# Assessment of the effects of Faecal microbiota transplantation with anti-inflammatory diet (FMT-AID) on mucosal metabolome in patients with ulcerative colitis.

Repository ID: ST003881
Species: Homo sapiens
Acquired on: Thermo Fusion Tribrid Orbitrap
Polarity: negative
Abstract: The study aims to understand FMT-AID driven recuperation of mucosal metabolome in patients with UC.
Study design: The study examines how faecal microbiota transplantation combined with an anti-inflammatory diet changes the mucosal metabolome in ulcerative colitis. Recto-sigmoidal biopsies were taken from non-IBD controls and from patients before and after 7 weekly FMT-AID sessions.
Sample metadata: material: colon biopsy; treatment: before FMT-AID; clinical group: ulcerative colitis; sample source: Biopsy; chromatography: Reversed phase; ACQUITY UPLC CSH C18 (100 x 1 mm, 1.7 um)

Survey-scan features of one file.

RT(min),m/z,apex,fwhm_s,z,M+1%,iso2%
10.62,788.5456,4.9e4,107,1,44,-
10.62,437.2676,3.8e4,132,-,-,-
10.62,355.3218,3.2e4,14,-,-,-
10.62,810.5662,2.8e4,53,1,52,-
10.62,523.2874,2.6e4,105,-,-,-
10.62,337.1844,2.5e4,123,-,-,-
10.62,853.5807,2.2e4,37,-,-,-
10.62,129.9362,2.1e4,27,-,-,-
10.62,511.3038,2.1e4,93,-,-,-
10.62,309.1534,2.0e4,69,-,-,-
10.62,566.3469,2.0e4,37,-,-,-
10.62,741.5279,1.9e4,69,-,-,-
10.62,598.3082,1.7e4,59,-,-,-
10.62,531.2731,1.5e4,121,-,-,-
10.62,148.9389,1.3e4,23,-,-,-
10.62,463.2834,1.3e4,78,-,-,-
10.62,559.3044,1.2e4,34,-,-,-
10.62,812.5455,1.1e4,27,-,-,-
10.62,557.2888,1.1e4,11,-,-,-
10.62,342.1830,8.9e3,16,-,-,-
10.65,360.1607,7.5e4,7,1,24,-
10.65,546.3930,7.4e4,14,1,31,-
10.65,285.2437,4.2e4,11,-,-,-
10.65,552.3678,3.9e4,12,1,30,-
10.65,391.2883,3.4e4,46,-,-,-
10.65,389.2310,3.4e4,7,-,-,-
10.65,750.5297,2.9e4,39,-,-,-
10.65,173.9261,2.8e4,28,-,-,-
10.65,418.2447,2.3e4,114,-,-,-
10.65,503.2652,2.2e4,20,-,-,-
10.65,329.2699,1.6e4,7,-,-,-
10.65,101.9413,1.0e4,7,-,-,-
10.65,325.1482,1.0e4,32,-,-,-
10.68,372.3122,1.6e4,9,-,-,-
10.68,162.9823,1.3e4,286,-,-,-
10.68,285.1263,7.8e3,25,-,-,-
10.71,683.3372,3.5e4,7,-,-,-
10.71,749.5827,2.9e4,32,-,-,-
10.71,541.3214,1.2e4,9,-,-,-
10.71,514.3304,1.1e4,9,-,-,-
10.74,564.2402,4.8e4,14,1,34,-
10.74,333.1841,2.3e4,7,-,-,-
10.74,929.6383,1.7e4,11,-,-,-
10.74,116.0783,1.5e4,12,-,-,-
10.74,594.2719,1.4e4,9,-,-,-
10.74,375.1849,1.1e4,78,-,-,-
10.74,381.2320,1.1e4,36,-,-,-
10.74,130.9466,1.0e4,18,-,-,-
10.77,355.1584,9.6e4,12,1,12,-
10.77,568.2659,9.3e4,9,1,30,-
10.77,243.1967,4.7e4,7,-,-,-
10.77,442.1666,4.3e4,14,-,-,-
10.77,464.2048,2.6e4,18,-,-,-
10.77,464.3398,2.5e4,14,-,-,-
10.77,405.1742,2.3e4,11,-,-,-
10.77,395.2440,1.8e4,7,-,-,-
10.77,384.1609,1.6e4,14,-,-,-
10.77,400.1563,1.3e4,11,-,-,-
10.77,403.1637,1.3e4,11,-,-,-
10.80,526.3150,9.6e4,9,-,-,-
10.80,305.2488,9.1e4,14,1,18,-
10.80,464.4253,2.8e4,14,-,-,-
10.80,600.2038,2.7e4,11,-,-,-
10.80,464.3452,1.3e4,9,-,-,-
10.80,115.9341,1.1e4,30,-,-,-
10.83,447.3329,6.5e4,14,1,36,-
10.83,438.2628,3.8e4,5,-,-,-
10.83,313.2387,3.4e4,11,-,-,-
10.83,185.1183,1.1e4,62,-,-,-
10.83,138.0559,8.3e3,36,-,-,-
10.86,496.3410,1.2e5,14,1,24,-
10.86,255.2331,7.5e4,16,1,18,-
10.86,612.3310,6.7e4,7,1,33,-
10.86,509.3962,3.5e4,7,-,-,-
10.86,494.3255,2.8e4,14,-,-,-
10.86,301.2386,2.0e4,12,-,-,-
10.86,456.9728,1.4e4,20,-,-,-
10.89,529.2811,1.2e5,9,-,-,-
10.89,435.2510,1.0e5,11,-,-,-
10.89,632.3185,5.6e4,9,-,-,-
10.89,333.2205,5.3e4,11,-,-,-
10.89,299.2230,4.5e4,16,-,-,-
10.89,747.3998,3.0e4,11,1,44,-
10.89,656.3186,2.2e4,9,-,-,-
10.89,65.3700,2.1e4,11,-,-,-
10.89,335.2175,1.8e4,9,-,-,-
10.89,367.2465,1.6e4,7,-,-,-
10.89,843.3747,1.2e4,9,-,-,-
10.92,173.5384,7.2e4,11,-,-,-
10.92,489.2861,4.7e4,18,1,36,-
10.92,91.0128,3.2e4,20,-,-,-
10.92,709.4073,1.4e4,16,-,-,-
10.92,351.1867,1.3e4,7,-,-,-
10.92,329.2700,1.1e4,18,-,-,-
10.95,295.2280,9.6e4,9,-,-,-
10.95,727.4184,6.3e4,11,1,41,-
10.95,554.3830,5.6e4,14,1,30,-
10.95,544.2665,3.2e4,21,-,-,-
10.95,528.2737,3.0e4,7,-,-,-
10.95,100.9350,1.4e4,27,-,-,-
